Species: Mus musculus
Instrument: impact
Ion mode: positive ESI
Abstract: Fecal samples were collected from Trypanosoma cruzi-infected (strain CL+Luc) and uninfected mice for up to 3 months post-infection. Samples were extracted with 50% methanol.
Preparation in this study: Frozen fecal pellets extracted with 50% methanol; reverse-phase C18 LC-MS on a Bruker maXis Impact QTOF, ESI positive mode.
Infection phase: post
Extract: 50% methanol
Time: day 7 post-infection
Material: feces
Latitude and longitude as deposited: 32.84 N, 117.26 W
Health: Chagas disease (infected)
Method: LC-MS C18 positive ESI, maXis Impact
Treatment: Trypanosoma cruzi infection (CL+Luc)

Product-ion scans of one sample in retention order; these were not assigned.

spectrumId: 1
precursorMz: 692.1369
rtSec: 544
No.,ProductMz,Relative
1,87.049,38
2,89.065,45
3,99.086,54
4,115.080,53
5,117.096,100
6,133.090,78
7,157.126,31
8,175.136,76
9,177.116,55
10,233.179,42
11,389.249,42
12,447.291,43
13,505.332,41
14,507.316,28
15,563.375,39
16,637.417,28
17,688.781,31
18,689.115,32
$$$$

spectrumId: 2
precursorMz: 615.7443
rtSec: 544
No.,ProductMz,Relative
1,117.095,14
2,133.089,6
3,175.137,10
4,177.117,5
5,313.201,6
6,331.211,6
7,349.185,7
8,389.253,15
9,407.227,6
10,418.258,6
11,447.293,18
12,465.265,5
13,476.295,5
14,505.333,15
15,523.311,5
16,563.372,10
17,581.351,7
18,615.741,100
$$$$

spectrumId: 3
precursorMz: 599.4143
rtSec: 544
No.,ProductMz,Relative
1,117.095,100
2,133.090,50
3,157.126,33
4,175.136,56
5,233.177,29
6,305.157,30
7,313.199,38
8,331.208,33
9,363.201,44
10,371.243,31
11,389.251,77
12,447.291,88
13,448.302,32
14,505.334,83
15,537.327,30
16,563.377,61
17,595.366,50
18,596.380,37
$$$$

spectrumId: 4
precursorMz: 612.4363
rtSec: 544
No.,ProductMz,Relative
1,117.095,64
2,133.090,43
3,157.127,34
4,175.137,62
5,313.199,36
6,331.212,43
7,349.186,49
8,355.074,36
9,389.252,91
10,447.291,100
11,476.298,35
12,505.335,72
13,523.307,32
14,563.375,69
15,581.351,48
16,610.063,74
17,610.397,70
18,610.733,42
$$$$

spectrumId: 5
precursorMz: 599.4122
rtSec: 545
No.,ProductMz,Relative
1,89.065,25
2,99.085,29
3,117.095,82
4,133.089,35
5,157.126,29
6,175.137,47
7,313.201,24
8,331.212,24
9,363.202,37
10,371.238,24
11,389.253,100
12,390.254,22
13,421.241,34
14,447.294,80
15,505.335,63
16,537.323,38
17,563.378,47
18,595.366,36
$$$$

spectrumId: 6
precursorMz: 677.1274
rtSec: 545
No.,ProductMz,Relative
1,87.050,32
2,89.064,56
3,99.085,45
4,115.080,34
5,117.095,93
6,133.089,100
7,144.081,33
8,157.126,44
9,175.136,92
10,177.116,57
11,233.178,43
12,361.222,27
13,393.213,31
14,449.271,27
15,521.330,29
16,535.344,29
17,667.423,30
18,674.444,37
$$$$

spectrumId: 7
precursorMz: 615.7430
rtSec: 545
No.,ProductMz,Relative
1,117.095,14
2,133.090,6
3,144.081,5
4,175.136,12
5,177.115,6
6,233.176,5
7,313.202,6
8,349.187,8
9,371.244,6
10,389.249,16
11,418.258,5
12,447.292,19
13,448.294,5
14,505.333,15
15,523.309,6
16,563.371,10
17,581.349,7
18,615.740,100
$$$$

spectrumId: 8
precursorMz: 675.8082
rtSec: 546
No.,ProductMz,Relative
1,87.049,39
2,89.065,57
3,99.084,43
4,115.080,41
5,117.095,100
6,133.090,88
7,157.126,43
8,175.136,70
9,177.115,62
10,233.177,46
11,393.212,31
12,419.262,32
13,447.286,31
14,463.288,30
15,505.329,27
16,535.347,28
17,625.373,25
18,674.101,34
$$$$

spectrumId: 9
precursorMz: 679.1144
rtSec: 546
No.,ProductMz,Relative
1,87.049,4
2,89.064,6
3,99.085,7
4,115.080,6
5,117.095,12
6,133.090,12
7,144.083,4
8,157.125,4
9,175.136,9
10,177.116,7
11,233.177,4
12,389.248,5
13,393.211,4
14,447.288,4
15,505.330,4
16,579.370,5
17,639.393,4
18,679.112,100
$$$$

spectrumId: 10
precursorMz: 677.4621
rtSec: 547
No.,ProductMz,Relative
1,87.048,31
2,89.065,40
3,99.085,40
4,115.080,21
5,117.095,100
6,133.090,71
7,157.125,41
8,166.094,26
9,175.135,79
10,177.115,53
11,233.177,28
12,389.252,24
13,419.259,22
14,447.291,34
15,505.333,34
16,563.373,27
17,607.396,23
18,625.380,22
$$$$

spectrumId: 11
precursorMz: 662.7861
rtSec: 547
No.,ProductMz,Relative
1,87.049,44
2,89.064,45
3,99.085,34
4,115.080,40
5,117.095,100
6,133.089,71
7,157.125,33
8,175.136,93
9,177.116,42
10,233.178,39
11,389.248,35
12,391.233,32
13,447.291,44
14,535.345,32
15,593.385,31
16,623.397,35
17,659.438,40
18,659.770,42
$$$$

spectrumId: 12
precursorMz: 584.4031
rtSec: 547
No.,ProductMz,Relative
1,115.079,33
2,117.095,100
3,133.091,37
4,175.136,42
5,233.176,26
6,301.158,29
7,313.200,44
8,331.212,37
9,371.237,31
10,377.215,35
11,389.250,68
12,435.261,25
13,447.293,95
14,461.292,28
15,493.295,36
16,505.333,62
17,551.339,31
18,563.373,41
$$$$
